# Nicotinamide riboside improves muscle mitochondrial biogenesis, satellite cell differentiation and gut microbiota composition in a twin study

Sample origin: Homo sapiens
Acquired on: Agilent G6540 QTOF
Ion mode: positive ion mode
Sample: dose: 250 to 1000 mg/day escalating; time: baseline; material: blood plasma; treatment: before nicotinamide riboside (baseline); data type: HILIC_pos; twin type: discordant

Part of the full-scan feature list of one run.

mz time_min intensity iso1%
341.131 0.26 5.2e2 -
234.096 0.26 5.1e2 -
352.325 0.27 6.4e2 -
224.128 0.27 5.7e2 -
242.222 0.28 1.1e3 -
351.329 0.28 7.0e2 -
133.077 0.29 7.0e2 -
394.315 0.29 5.9e2 -
616.483 0.29 4.0e2 -
267.227 0.30 6.0e2 -
234.099 0.30 5.9e2 -
462.317 0.30 5.8e2 -
498.408 0.30 5.5e2 -
138.101 0.30 5.4e2 -
466.374 0.30 4.3e2 -
141.102 0.31 6.6e2 -
209.165 0.31 6.4e2 -
272.232 0.31 6.2e2 -
198.160 0.31 5.5e2 -
629.496 0.31 4.5e2 -
230.174 0.31 4.2e2 -
214.182 0.32 5.9e2 -
125.071 0.32 4.9e2 -
245.196 0.32 4.7e2 -
228.229 0.32 3.9e2 -
396.357 0.33 5.9e2 -
454.370 0.33 5.1e2 -
732.544 0.33 4.4e2 -
123.055 0.33 4.2e2 -
295.229 0.33 4.1e2 -
150.076 0.34 5.3e2 -
298.047 0.34 4.8e2 -
566.573 0.34 4.4e2 -
255.207 0.34 4.1e2 -
365.344 0.35 6.8e2 -
542.433 0.35 4.9e2 -
223.988 0.35 4.7e2 -
398.374 0.35 3.9e2 -
131.162 0.36 6.5e2 -
283.174 0.36 6.1e2 -
